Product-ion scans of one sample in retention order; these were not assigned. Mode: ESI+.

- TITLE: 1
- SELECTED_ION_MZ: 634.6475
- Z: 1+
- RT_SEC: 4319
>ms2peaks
627.204, 0.177
618.539, 0.870
617.676, 1.000
616.617, 0.724
605.262, 0.708
592.511, 0.273
591.306, 0.362
573.877, 0.287
570.379, 0.331
562.506, 0.181
559.206, 0.193
547.423, 0.499
545.626, 0.262
522.524, 0.420
519.489, 0.242
435.388, 0.470
418.458, 0.273
412.232, 0.421
385.458, 0.343
267.285, 0.236
209.118, 0.221
180.173, 0.315

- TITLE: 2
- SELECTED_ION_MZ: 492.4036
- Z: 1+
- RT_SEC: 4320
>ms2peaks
481.134, 0.373
475.396, 0.414
474.379, 1.000
473.412, 0.252
471.996, 0.502
458.263, 0.234
457.372, 0.561
456.456, 0.608
449.431, 0.459
438.287, 0.390
437.424, 0.830
378.119, 0.707
360.273, 0.192
341.326, 0.194
270.225, 0.346
210.149, 0.211
168.010, 0.165
164.960, 0.409

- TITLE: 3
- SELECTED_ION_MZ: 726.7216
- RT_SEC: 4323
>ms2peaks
710.505, 0.219
709.469, 1.000
629.720, 0.202
481.411, 0.474
480.554, 0.398
479.772, 0.212
467.392, 0.275
453.402, 0.844
452.466, 0.589
451.816, 0.364
439.510, 0.186
425.437, 0.442
424.465, 0.521
423.465, 0.484
367.417, 0.190
364.168, 0.204
340.383, 0.508
313.295, 0.287
312.297, 0.698
311.205, 0.416
284.272, 0.210
283.318, 0.252

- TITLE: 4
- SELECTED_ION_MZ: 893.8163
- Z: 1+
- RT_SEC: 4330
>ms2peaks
885.542, 0.193
877.923, 0.960
876.986, 1.000
876.033, 0.265
860.138, 0.489
835.536, 0.931
810.736, 0.293
785.068, 0.212
747.702, 0.395
714.778, 0.200
711.446, 0.205
677.623, 0.173
671.676, 0.152
656.869, 0.144
639.673, 0.162
637.770, 0.142
625.702, 0.229
621.590, 0.166
553.681, 0.245
537.754, 0.268
481.494, 0.148
390.270, 0.185

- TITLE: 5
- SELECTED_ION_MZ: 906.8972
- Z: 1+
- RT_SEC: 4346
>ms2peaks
906.887, 1.000
889.942, 0.065
888.732, 0.117
867.240, 0.041
864.758, 0.037
744.754, 0.038
663.582, 0.051
650.878, 0.045
636.636, 0.042
634.766, 0.043
625.555, 0.066
609.763, 0.045
608.491, 0.040
607.666, 0.084
606.698, 0.069
605.628, 0.081
604.598, 0.047
580.646, 0.088
579.621, 0.049
521.582, 0.088
465.415, 0.042
423.465, 0.039

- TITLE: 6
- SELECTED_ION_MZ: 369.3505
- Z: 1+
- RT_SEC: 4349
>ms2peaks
369.346, 0.915
351.219, 0.180
327.124, 0.167
313.260, 0.214
287.278, 0.536
285.222, 0.184
273.274, 0.361
259.214, 0.570
257.189, 0.628
247.164, 0.276
243.147, 1.000
233.204, 0.575
229.201, 0.205
219.093, 0.229
215.141, 0.320
205.143, 0.249
203.133, 0.387
189.090, 0.370
175.077, 0.264
161.078, 0.497
147.035, 0.327
135.013, 0.411

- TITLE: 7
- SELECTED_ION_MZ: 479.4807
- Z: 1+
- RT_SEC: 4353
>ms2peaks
462.392, 0.086
461.407, 0.172
443.408, 0.038
426.449, 0.083
425.445, 1.000
421.232, 0.048
419.333, 0.036
389.473, 0.037
279.304, 0.033

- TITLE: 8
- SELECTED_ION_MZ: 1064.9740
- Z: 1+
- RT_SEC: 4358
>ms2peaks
1048.263, 0.032
1047.008, 1.000
1036.982, 0.045
1035.039, 0.155
1019.893, 0.056
1007.243, 0.063
958.991, 0.041
952.818, 0.040
861.863, 0.038
784.787, 0.037
770.717, 0.037
758.891, 0.031
722.704, 0.032
707.560, 0.050
637.686, 0.048
383.427, 0.032
311.357, 0.033
283.245, 0.047

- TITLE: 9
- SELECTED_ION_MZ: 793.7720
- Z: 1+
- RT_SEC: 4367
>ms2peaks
793.765, 1.000
775.758, 0.064
774.797, 0.029
763.625, 0.036
759.648, 0.017
757.712, 0.017
750.666, 0.030
733.611, 0.076
711.934, 0.018
652.636, 0.069
651.711, 0.027
643.852, 0.028
637.426, 0.022
631.533, 0.090
621.401, 0.021
615.174, 0.021
613.502, 0.021
481.654, 0.021
453.537, 0.027
445.405, 0.021
264.299, 0.019
253.260, 0.038

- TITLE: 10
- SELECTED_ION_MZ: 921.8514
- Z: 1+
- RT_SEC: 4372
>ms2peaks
904.874, 1.000
903.900, 0.764
903.194, 0.290
894.140, 0.216
879.680, 0.198
861.482, 0.277
845.509, 0.189
838.812, 0.191
837.592, 0.190
836.641, 0.586
775.563, 0.360
690.698, 0.210
676.830, 0.373
664.618, 0.396
662.609, 0.323
650.678, 0.742
649.721, 0.514
636.667, 0.325
621.657, 0.403
620.505, 0.181
550.644, 0.195
311.245, 0.218

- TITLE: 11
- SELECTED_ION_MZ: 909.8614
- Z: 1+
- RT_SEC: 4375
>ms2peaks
900.643, 0.312
892.953, 1.000
892.056, 0.673
877.887, 0.218
872.156, 0.226
868.230, 0.195
849.899, 0.146
826.860, 0.439
791.366, 0.140
784.889, 0.142
736.541, 0.127
653.226, 0.183
649.706, 0.484
625.458, 0.132
610.590, 0.324
609.905, 0.211
608.833, 0.737
607.694, 0.295
580.665, 0.222
579.563, 0.156
577.721, 0.123
509.695, 0.142

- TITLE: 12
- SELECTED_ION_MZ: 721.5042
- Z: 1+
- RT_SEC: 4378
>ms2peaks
712.536, 0.549
704.332, 0.120
703.639, 0.596
702.663, 1.000
685.552, 0.382
679.599, 0.440
665.765, 0.198
661.590, 0.228
631.700, 0.702
612.428, 0.195
595.545, 0.175
593.599, 0.401
533.380, 0.235
530.268, 0.168
509.542, 0.160
496.166, 0.201
437.524, 0.632
265.148, 0.264
242.149, 0.741
210.015, 0.206

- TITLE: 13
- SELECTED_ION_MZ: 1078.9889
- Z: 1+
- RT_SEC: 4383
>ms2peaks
1062.069, 0.107
1061.239, 1.000
1060.558, 0.157
1049.167, 0.315
1048.337, 0.069
1043.097, 0.179
1032.139, 0.072
1022.760, 0.083
1019.739, 0.053
1018.887, 0.069
944.900, 0.044
847.984, 0.057
816.968, 0.082
798.989, 0.080
787.061, 0.079
758.747, 0.138
735.928, 0.112
721.531, 0.131
623.821, 0.040
551.524, 0.134
550.522, 0.099
339.302, 0.073

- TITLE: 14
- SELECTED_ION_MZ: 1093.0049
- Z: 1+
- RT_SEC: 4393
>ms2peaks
1077.393, 0.052
1075.812, 0.129
1075.099, 1.000
1074.404, 0.213
1073.011, 0.070
1057.860, 0.159
1050.178, 0.055
1037.327, 0.063
1033.226, 0.100
1030.211, 0.113
1009.052, 0.054
991.321, 0.061
989.146, 0.051
924.170, 0.098
903.953, 0.075
830.949, 0.077
812.901, 0.083
808.596, 0.064
762.728, 0.054
755.923, 0.150
528.789, 0.071
465.456, 0.053

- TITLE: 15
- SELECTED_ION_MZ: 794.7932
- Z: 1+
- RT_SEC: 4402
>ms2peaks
778.888, 0.306
777.504, 0.451
771.284, 0.398
769.897, 0.364
769.202, 0.331
735.666, 0.199
733.636, 0.263
721.388, 0.131
703.756, 0.207
680.641, 0.147
671.706, 0.243
666.495, 0.186
657.473, 0.193
633.636, 1.000
632.443, 0.300
616.340, 0.124
615.709, 0.908
481.486, 0.363
445.409, 0.303
396.210, 0.102
387.269, 0.190
264.115, 0.301

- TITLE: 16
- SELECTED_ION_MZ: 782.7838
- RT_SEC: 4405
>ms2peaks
782.776, 0.064
723.495, 0.065
599.500, 0.136
577.518, 0.076
264.268, 0.100
184.073, 1.000
146.982, 0.181

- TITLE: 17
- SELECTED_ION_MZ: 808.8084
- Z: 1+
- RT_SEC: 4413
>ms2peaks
578.073, 0.073
191.961, 0.061
190.180, 0.054
184.073, 1.000
128.038, 0.059
125.139, 0.058
116.850, 0.070
116.064, 0.062
106.850, 0.054

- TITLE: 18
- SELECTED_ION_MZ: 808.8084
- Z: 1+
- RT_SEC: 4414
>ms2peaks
800.577, 0.601
792.471, 0.528
791.683, 1.000
773.904, 0.644
751.543, 0.557
750.665, 0.654
749.711, 0.650
736.634, 0.183
731.702, 0.164
715.848, 0.192
711.757, 0.671
668.734, 0.258
662.882, 0.360
630.658, 0.284
629.708, 0.246
627.717, 0.165
617.629, 0.188
523.608, 0.222
520.436, 0.174
457.051, 0.164
265.213, 0.204
184.036, 0.922

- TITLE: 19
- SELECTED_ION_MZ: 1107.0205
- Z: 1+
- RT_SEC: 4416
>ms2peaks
1090.075, 0.070
1089.094, 1.000
1088.003, 0.101
1078.165, 0.088
1071.070, 0.225
1067.565, 0.196
1061.413, 0.110
1047.684, 0.104
1033.251, 0.057
1019.927, 0.098
1019.325, 0.064
946.972, 0.067
828.730, 0.089
797.985, 0.100
705.631, 0.104
693.659, 0.076
679.811, 0.100
654.589, 0.061
607.644, 0.096
581.646, 0.072
514.482, 0.082
316.105, 0.093

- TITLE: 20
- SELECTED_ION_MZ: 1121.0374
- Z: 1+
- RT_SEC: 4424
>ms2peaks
1104.164, 0.243
1103.074, 1.000
1093.356, 0.120
1092.226, 0.078
1091.433, 0.044
1090.292, 0.042
1084.690, 0.081
1077.896, 0.184
1075.708, 0.043
964.793, 0.064
957.721, 0.056
894.784, 0.066
875.866, 0.096
861.947, 0.069
838.732, 0.053
805.666, 0.090
792.944, 0.063
737.088, 0.052
706.780, 0.063
498.103, 0.047
381.424, 0.046
367.171, 0.068

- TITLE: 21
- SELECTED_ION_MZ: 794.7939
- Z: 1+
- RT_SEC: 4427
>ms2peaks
777.841, 0.209
777.187, 1.000
758.729, 0.181
730.830, 0.131
653.588, 0.187
616.865, 0.133
614.710, 0.259
597.301, 0.202
564.543, 0.175
562.468, 0.136
535.666, 0.243
507.540, 0.683
493.840, 0.289
479.585, 0.756
465.327, 0.177
451.480, 0.292
423.464, 0.398
381.466, 0.514
367.395, 0.258
353.353, 0.696
339.279, 0.167
325.381, 0.500

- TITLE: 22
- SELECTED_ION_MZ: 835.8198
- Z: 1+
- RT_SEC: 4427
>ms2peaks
441.965, 0.035
436.798, 0.030
424.136, 0.040
335.061, 0.031
308.125, 0.039
281.750, 0.035
233.995, 0.043
225.206, 0.035
201.088, 0.035
190.969, 0.032
185.076, 0.106
184.073, 1.000
182.186, 0.032

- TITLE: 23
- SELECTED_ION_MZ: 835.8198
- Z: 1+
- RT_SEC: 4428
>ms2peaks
818.623, 0.541
817.621, 0.480
799.906, 0.338
798.081, 0.468
778.000, 0.234
776.706, 0.661
775.666, 0.779
759.463, 0.431
636.188, 0.392
617.467, 0.283
579.611, 0.354
554.111, 0.234
551.396, 0.249
550.286, 0.352
545.500, 0.219
517.193, 0.217
508.341, 0.266
494.507, 0.279
453.418, 0.367
415.264, 0.275
277.277, 0.231
184.055, 1.000

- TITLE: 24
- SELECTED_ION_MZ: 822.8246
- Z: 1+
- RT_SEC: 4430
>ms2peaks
808.041, 0.135
806.912, 0.946
805.899, 1.000
791.581, 0.310
787.845, 0.830
779.234, 0.267
772.698, 0.140
765.552, 0.297
764.613, 0.477
763.579, 0.592
738.637, 0.158
725.862, 0.173
723.764, 0.157
715.831, 0.176
574.466, 0.167
567.276, 0.147
565.439, 0.240
553.301, 0.170
519.300, 0.199
503.469, 0.228
500.151, 0.143
447.307, 0.230

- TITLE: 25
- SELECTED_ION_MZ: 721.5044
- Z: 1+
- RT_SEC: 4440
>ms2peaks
706.961, 0.135
704.532, 0.189
703.737, 0.581
702.680, 1.000
661.704, 0.564
660.581, 0.159
635.468, 0.315
630.688, 0.223
595.337, 0.175
574.510, 0.140
548.900, 0.255
533.502, 0.346
496.417, 0.187
493.359, 0.149
476.362, 0.174
464.358, 0.138
446.525, 0.127
443.435, 0.219
436.355, 0.144
404.222, 0.251
397.371, 0.150
262.110, 0.231

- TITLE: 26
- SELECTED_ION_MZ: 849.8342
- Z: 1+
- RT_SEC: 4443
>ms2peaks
833.121, 0.664
831.811, 1.000
821.895, 0.506
818.393, 0.523
814.025, 0.506
791.480, 0.977
789.703, 0.668
787.588, 0.684
775.603, 0.421
719.391, 0.498
705.800, 0.974
699.145, 0.462
618.586, 0.434
607.484, 0.509
603.463, 0.451
575.580, 0.457
544.331, 0.554
526.324, 0.453
519.292, 0.514
483.439, 0.479
466.737, 0.766
398.872, 0.492

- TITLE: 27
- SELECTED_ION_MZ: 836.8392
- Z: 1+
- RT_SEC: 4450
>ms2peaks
822.939, 0.088
820.756, 0.083
819.733, 0.151
801.918, 0.327
797.916, 0.077
792.387, 0.104
779.795, 0.084
778.578, 0.360
777.705, 0.064
775.657, 0.093
763.333, 0.086
715.711, 0.079
705.406, 0.068
698.649, 0.064
674.546, 0.124
652.662, 1.000
651.763, 0.100
579.034, 0.153
577.368, 0.065
563.444, 0.081
469.528, 0.067
445.457, 0.168

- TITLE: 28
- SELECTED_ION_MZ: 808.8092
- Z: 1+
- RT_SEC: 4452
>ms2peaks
791.838, 0.199
790.958, 0.767
770.893, 0.245
750.459, 0.254
749.687, 0.245
748.815, 0.296
747.552, 0.298
734.768, 0.339
646.681, 0.295
628.783, 0.261
609.324, 0.238
551.487, 0.227
535.783, 0.220
525.325, 0.164
522.484, 0.284
507.570, 0.472
493.547, 0.219
381.222, 0.155
367.316, 0.191
297.279, 0.295
185.030, 0.177
184.136, 1.000

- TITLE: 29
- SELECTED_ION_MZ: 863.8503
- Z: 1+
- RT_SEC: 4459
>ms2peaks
845.679, 1.000
837.231, 0.307
820.584, 0.273
819.957, 0.203
805.809, 0.281
792.659, 0.288
785.047, 0.364
775.584, 0.618
773.617, 0.178
769.897, 0.394
737.774, 0.228
711.241, 0.318
696.384, 0.237
671.526, 0.199
633.584, 0.252
592.619, 0.273
563.476, 0.360
555.386, 0.203
485.280, 0.216
419.506, 0.240
410.401, 0.248
367.230, 0.248

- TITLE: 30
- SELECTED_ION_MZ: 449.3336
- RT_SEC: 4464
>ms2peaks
433.187, 0.094
432.373, 0.184
431.321, 1.000
421.435, 0.050
413.403, 0.095
392.371, 0.054
391.277, 0.123
389.306, 0.115
387.413, 0.066
386.346, 0.050
347.200, 0.112
331.201, 0.089
313.199, 0.041
308.886, 0.155
291.184, 0.318
290.181, 0.237
289.235, 0.111
251.104, 0.061
231.057, 0.045
143.097, 0.096
142.156, 0.206
141.092, 0.181

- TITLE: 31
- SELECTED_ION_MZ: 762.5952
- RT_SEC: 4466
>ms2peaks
745.812, 0.240
744.782, 0.095
704.387, 0.035
702.652, 0.034
663.574, 0.031
577.478, 0.047
185.040, 0.071
183.952, 1.000

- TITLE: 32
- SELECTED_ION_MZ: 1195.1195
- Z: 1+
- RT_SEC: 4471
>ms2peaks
1179.287, 0.319
1178.344, 1.000
1177.335, 0.311
1163.737, 0.170
1149.492, 0.405
1141.970, 0.358
1140.112, 0.171
1124.729, 0.303
1119.483, 0.248
1095.103, 0.208
1050.410, 0.180
1049.690, 0.227
1023.242, 0.352
1019.813, 0.264
941.981, 0.174
904.801, 0.178
872.880, 0.384
850.986, 0.247
837.548, 0.207
779.835, 0.340
774.737, 0.215
755.920, 0.184

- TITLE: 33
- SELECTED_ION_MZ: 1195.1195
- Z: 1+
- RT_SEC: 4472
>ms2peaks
1178.171, 0.731
1177.364, 1.000
1165.711, 0.152
1160.146, 0.189
1158.862, 0.213
1150.277, 0.174
1148.414, 0.296
1138.153, 0.541
1136.288, 0.235
1135.295, 0.184
1122.419, 0.141
1105.116, 0.203
1101.062, 0.239
1008.095, 0.281
938.979, 0.252
899.547, 0.221
866.967, 0.464
849.931, 0.183
797.704, 0.173
729.465, 0.546
586.749, 0.302
341.379, 0.200

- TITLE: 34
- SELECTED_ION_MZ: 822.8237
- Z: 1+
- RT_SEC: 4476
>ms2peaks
805.813, 0.647
804.796, 0.482
795.737, 0.384
793.946, 0.401
790.920, 0.320
786.778, 0.535
777.803, 0.348
767.490, 0.386
764.814, 0.279
762.739, 1.000
737.395, 0.385
712.715, 0.241
647.569, 0.238
569.438, 0.509
523.634, 0.373
509.124, 0.455
473.190, 0.323
433.514, 0.522
431.438, 0.411
411.264, 0.726
333.354, 0.249
283.098, 0.253

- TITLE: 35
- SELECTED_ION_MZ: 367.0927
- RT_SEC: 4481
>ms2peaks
349.243, 0.149
340.044, 0.410
309.005, 1.000
307.042, 0.044

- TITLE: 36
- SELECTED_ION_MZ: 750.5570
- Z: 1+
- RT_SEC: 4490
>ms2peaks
741.841, 0.122
733.538, 0.367
732.676, 1.000
731.691, 0.203
715.540, 0.093
707.536, 0.152
705.720, 0.097
692.538, 0.176
685.492, 0.084
665.556, 0.166
638.670, 0.109
620.425, 0.078
609.570, 0.626
578.291, 0.069
562.423, 0.071
538.658, 0.074
390.256, 0.924
366.358, 0.125
365.299, 0.238
364.344, 0.273
361.268, 0.209
284.093, 0.068

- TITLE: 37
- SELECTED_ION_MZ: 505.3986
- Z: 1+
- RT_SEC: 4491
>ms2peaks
496.825, 0.132
488.281, 0.448
487.424, 1.000
478.362, 0.146
477.692, 0.125
470.290, 0.111
460.302, 0.161
459.228, 0.078
447.324, 0.227
445.233, 0.180
444.506, 0.084
443.420, 0.086
435.795, 0.103
430.769, 0.074
421.375, 0.071
420.258, 0.073
418.338, 0.115
417.381, 0.066
335.343, 0.079
331.206, 0.075
292.268, 0.076
237.253, 0.071

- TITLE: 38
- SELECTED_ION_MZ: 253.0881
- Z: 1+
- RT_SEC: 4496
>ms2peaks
236.167, 0.270
235.176, 1.000
225.268, 0.049
217.181, 0.143
211.059, 0.935
207.061, 0.297
197.149, 0.150
196.168, 0.181
195.111, 0.372
193.064, 0.456
189.026, 0.099
176.853, 0.119
175.001, 0.051
169.001, 0.138
165.161, 0.100
161.174, 0.057
154.092, 0.057
151.085, 0.110
141.154, 0.100
139.120, 0.071
137.177, 0.045
93.119, 0.050

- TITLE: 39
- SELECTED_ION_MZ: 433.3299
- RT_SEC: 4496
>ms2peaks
322.916, 0.032
320.918, 0.050
212.947, 0.034
210.950, 0.270
208.953, 0.225
98.984, 1.000

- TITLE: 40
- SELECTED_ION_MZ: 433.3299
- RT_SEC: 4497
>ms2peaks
416.159, 0.040
415.352, 0.105
322.852, 0.766
321.837, 0.032
320.878, 1.000
318.946, 0.140
289.097, 0.043
210.863, 0.125
208.922, 0.047

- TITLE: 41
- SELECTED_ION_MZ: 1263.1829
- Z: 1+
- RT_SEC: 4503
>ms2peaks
1246.220, 1.000
1245.405, 0.710
1244.422, 0.182
1237.605, 0.134
1229.368, 0.356
1220.336, 0.218
1217.297, 0.610
1205.996, 0.386
1204.415, 0.295
1203.093, 0.207
1200.178, 0.218
1176.038, 0.220
1175.113, 0.095
1164.915, 0.182
1162.991, 0.245
1119.250, 0.218
1090.248, 0.266
967.988, 0.203
953.054, 0.203
763.825, 0.273
489.449, 0.254
419.311, 0.151

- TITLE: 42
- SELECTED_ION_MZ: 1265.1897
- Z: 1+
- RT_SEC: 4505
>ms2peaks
1248.276, 1.000
1247.264, 0.252
1215.338, 0.105
1206.485, 0.096
1205.324, 0.127
1190.153, 0.074
1134.795, 0.101
1103.185, 0.072
892.963, 0.072
886.845, 0.117
833.174, 0.072
804.031, 0.136
775.469, 0.136
772.497, 0.140
721.874, 0.084
682.835, 0.121
646.940, 0.072
600.527, 0.084
544.591, 0.078
508.795, 0.076
367.274, 0.097
323.325, 0.118

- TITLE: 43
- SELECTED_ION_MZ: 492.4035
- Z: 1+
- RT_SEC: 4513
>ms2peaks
475.419, 0.064
474.391, 0.230
447.272, 1.000
434.380, 0.067
432.308, 0.064

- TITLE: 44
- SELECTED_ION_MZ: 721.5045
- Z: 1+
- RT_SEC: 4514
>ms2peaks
712.575, 0.166
704.586, 0.327
703.608, 0.809
702.584, 0.404
697.956, 0.376
694.292, 0.184
685.907, 0.341
673.386, 0.148
665.663, 0.315
663.629, 0.429
661.442, 1.000
643.369, 0.150
607.595, 0.125
595.354, 0.126
587.339, 0.147
580.627, 0.397
554.385, 0.163
534.223, 0.160
533.448, 0.147
322.361, 0.198
185.069, 0.140
183.965, 0.504

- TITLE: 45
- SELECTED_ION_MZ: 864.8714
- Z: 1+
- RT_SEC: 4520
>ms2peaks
848.966, 0.242
847.738, 0.546
820.637, 0.181
807.656, 1.000
781.740, 0.234
780.551, 0.204
661.177, 0.214
629.647, 0.175
592.766, 0.178
564.580, 0.247
536.661, 0.755
521.546, 0.184
508.470, 0.767
507.568, 0.458
480.712, 0.590
452.504, 0.540
437.470, 0.323
423.473, 0.264
395.364, 0.225
381.302, 0.173
368.208, 0.176
367.404, 0.223

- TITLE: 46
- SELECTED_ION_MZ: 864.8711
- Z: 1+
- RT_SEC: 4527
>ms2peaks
849.647, 0.303
848.594, 0.249
847.634, 1.000
822.608, 0.287
805.615, 0.280
782.733, 0.226
777.597, 0.376
758.692, 0.222
755.390, 0.344
750.013, 0.184
723.646, 0.225
691.643, 0.179
586.854, 0.211
549.654, 0.476
535.564, 0.310
527.363, 0.175
521.431, 0.193
507.576, 0.885
479.573, 0.251
451.471, 0.312
395.387, 0.539
327.288, 0.183

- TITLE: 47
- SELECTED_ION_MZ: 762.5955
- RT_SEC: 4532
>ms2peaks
745.862, 0.395
744.635, 0.091
704.620, 0.042
663.563, 0.048
621.454, 0.053
577.488, 0.047
378.245, 0.032
185.059, 0.078
183.986, 1.000

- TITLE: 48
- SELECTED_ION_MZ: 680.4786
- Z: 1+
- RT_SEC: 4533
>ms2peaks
663.561, 0.474
662.521, 1.000
646.946, 0.050
644.547, 0.070
635.499, 0.065
632.320, 0.050
624.470, 0.676
623.743, 0.078
622.320, 0.111
620.070, 0.216
617.687, 0.107
608.430, 0.075
603.486, 0.073
595.412, 0.089
563.219, 0.060
540.305, 0.056
529.579, 0.060
466.290, 0.049
457.874, 0.067
418.352, 0.060
293.197, 0.049
193.245, 0.054

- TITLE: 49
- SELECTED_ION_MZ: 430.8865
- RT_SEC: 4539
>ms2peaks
413.322, 0.045
343.055, 0.038
320.887, 1.000
318.858, 0.480
210.936, 0.045
208.827, 0.132

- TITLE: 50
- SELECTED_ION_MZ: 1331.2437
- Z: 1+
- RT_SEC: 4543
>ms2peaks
1315.405, 1.000
1314.506, 0.411
1313.391, 0.109
1297.601, 0.064
1272.540, 0.090
1233.089, 0.115
1190.795, 0.058
1165.429, 0.090
1064.686, 0.064
1041.032, 0.057
886.900, 0.088
844.857, 0.056
783.357, 0.076
748.719, 0.067
728.836, 0.060
680.719, 0.100
613.549, 0.066
573.687, 0.064
552.766, 0.124
490.444, 0.069
355.240, 0.061
285.265, 0.064

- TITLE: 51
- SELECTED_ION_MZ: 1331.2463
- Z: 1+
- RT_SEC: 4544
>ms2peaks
1314.329, 1.000
1290.500, 0.104
1288.795, 0.278
1287.508, 0.493
1286.593, 0.206
1285.328, 0.201
1279.334, 0.118
1274.654, 0.183
1272.748, 0.158
1271.072, 0.318
1158.372, 0.196
1054.093, 0.418
985.986, 0.486
475.439, 0.196

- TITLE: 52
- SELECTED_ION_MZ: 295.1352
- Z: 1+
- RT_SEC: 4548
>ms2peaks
278.215, 0.138
277.262, 1.000
263.250, 0.063
259.265, 0.089
252.989, 0.111
249.273, 0.151
239.210, 0.048
237.168, 0.151
235.208, 0.216
219.154, 0.053
210.228, 0.039
209.135, 0.031
207.168, 0.078
179.103, 0.054
165.125, 0.064
151.120, 0.037
149.178, 0.046
137.144, 0.050
123.160, 0.035

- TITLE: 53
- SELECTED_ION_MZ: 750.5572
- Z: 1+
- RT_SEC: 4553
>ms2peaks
733.886, 0.298
732.725, 1.000
731.581, 0.063
712.899, 0.061
707.649, 0.182
705.493, 0.084
692.538, 0.089
689.610, 0.068
672.670, 0.080
663.659, 0.161
652.579, 0.061
646.411, 0.137
619.575, 0.070
609.591, 0.599
424.395, 0.073
421.393, 0.056
390.268, 0.728
387.294, 0.090
386.306, 0.079
365.318, 0.172
364.225, 0.445
361.328, 0.178

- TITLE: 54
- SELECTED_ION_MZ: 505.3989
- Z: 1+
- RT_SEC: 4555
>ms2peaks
497.175, 0.059
488.263, 0.142
487.461, 1.000
478.404, 0.089
469.356, 0.080
463.300, 0.119
460.545, 0.065
452.222, 0.043
447.296, 0.260
445.270, 0.229
442.306, 0.051
416.363, 0.040
407.334, 0.047
399.206, 0.042
392.063, 0.048
374.367, 0.047
364.198, 0.053
355.285, 0.040
336.186, 0.041
295.191, 0.053
209.172, 0.058
157.115, 0.042

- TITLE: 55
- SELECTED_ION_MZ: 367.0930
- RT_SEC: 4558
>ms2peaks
349.304, 0.141
340.010, 0.366
308.939, 1.000
307.138, 0.042

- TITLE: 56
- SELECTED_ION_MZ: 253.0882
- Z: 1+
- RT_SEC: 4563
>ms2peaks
236.091, 0.108
235.132, 0.740
225.205, 0.055
217.100, 0.269
211.039, 1.000
208.205, 0.043
207.193, 0.250
197.164, 0.047
196.027, 0.063
195.077, 0.264
192.996, 0.374
179.124, 0.073
177.139, 0.064
175.058, 0.131
167.218, 0.077
165.037, 0.055
156.964, 0.050
151.107, 0.077
137.085, 0.062
133.012, 0.050
119.114, 0.051
111.114, 0.050

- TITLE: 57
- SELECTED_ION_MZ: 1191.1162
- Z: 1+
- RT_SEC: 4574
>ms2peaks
1173.477, 0.605
1172.523, 0.322
1158.251, 0.327
1156.003, 0.214
1155.204, 0.746
1150.389, 0.197
1149.345, 0.239
1148.106, 0.476
1144.957, 0.274
1143.102, 0.338
1134.367, 0.132
1132.343, 0.149
1130.411, 0.328
1116.421, 0.120
1114.474, 0.176
1110.842, 0.370
1049.367, 0.352
889.918, 1.000
792.625, 0.118
563.427, 0.257
562.600, 0.191
431.674, 0.126

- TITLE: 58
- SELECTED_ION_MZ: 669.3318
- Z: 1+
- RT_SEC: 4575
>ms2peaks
652.475, 1.000
651.731, 0.385
651.058, 0.619
625.983, 0.092
610.862, 0.219
609.156, 0.190
597.557, 0.092
593.337, 0.226
581.332, 0.140
579.260, 0.129
535.211, 0.082
531.525, 0.096
527.765, 0.090
517.706, 0.097
498.519, 0.114
427.223, 0.114
413.419, 0.132
349.332, 0.088
340.043, 0.093
311.350, 0.649
295.308, 0.436
284.331, 0.118

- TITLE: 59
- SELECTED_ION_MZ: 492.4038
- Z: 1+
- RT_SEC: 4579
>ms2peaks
475.256, 0.056
474.416, 0.193
447.328, 1.000
432.324, 0.062

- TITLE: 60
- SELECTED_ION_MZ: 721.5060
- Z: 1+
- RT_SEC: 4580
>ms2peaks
704.929, 0.477
704.255, 0.559
703.606, 1.000
702.992, 0.633
692.881, 0.172
686.474, 0.251
685.761, 0.210
661.502, 0.355
636.300, 0.201
633.657, 0.239
632.443, 0.161
628.711, 0.213
623.579, 0.270
595.493, 0.317
588.426, 0.156
580.697, 0.334
579.695, 0.213
549.351, 0.264
547.482, 0.191
517.452, 0.197
457.657, 0.250
295.322, 0.266

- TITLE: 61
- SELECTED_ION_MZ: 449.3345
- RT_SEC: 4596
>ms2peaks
432.314, 0.379
431.399, 1.000
413.389, 0.194
407.208, 0.181
405.154, 0.138
403.452, 0.143
391.240, 0.185
389.409, 0.216
386.259, 0.079
375.376, 0.098
364.715, 0.138
361.321, 0.130
337.214, 0.118
319.223, 0.131
309.212, 0.084
308.031, 0.169
291.194, 0.342
289.149, 0.080
287.996, 0.089
269.275, 0.137
142.115, 0.257
141.179, 0.266

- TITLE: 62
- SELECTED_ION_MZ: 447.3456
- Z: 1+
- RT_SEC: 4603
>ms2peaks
430.263, 0.034
429.315, 0.095
389.262, 0.035
307.218, 0.329
289.075, 1.000
149.026, 0.036
141.141, 0.678
99.096, 0.116

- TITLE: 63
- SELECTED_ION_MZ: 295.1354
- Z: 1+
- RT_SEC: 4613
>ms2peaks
278.220, 0.091
277.180, 1.000
267.314, 0.078
253.191, 0.124
252.235, 0.033
249.158, 0.105
239.224, 0.086
237.167, 0.186
235.110, 0.174
221.142, 0.095
217.192, 0.034
207.123, 0.098
203.070, 0.049
199.122, 0.031
193.207, 0.081
183.178, 0.035
181.109, 0.038
179.191, 0.135
149.186, 0.033
139.030, 0.031
121.122, 0.035

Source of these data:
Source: Mus musculus
Instrument: LTQ Orbitrap Velos
Run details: method: LC-MS/MS lipidomics, positive mode, C18 150 mm; treatment: wild-type West Nile virus; material: brain cortex; strain: C57BL/6J; extract: MPLEx chloroform/methanol, lipid phase; time: 1 days
Study: Mouse cortex lipidome response to West Nile Virus
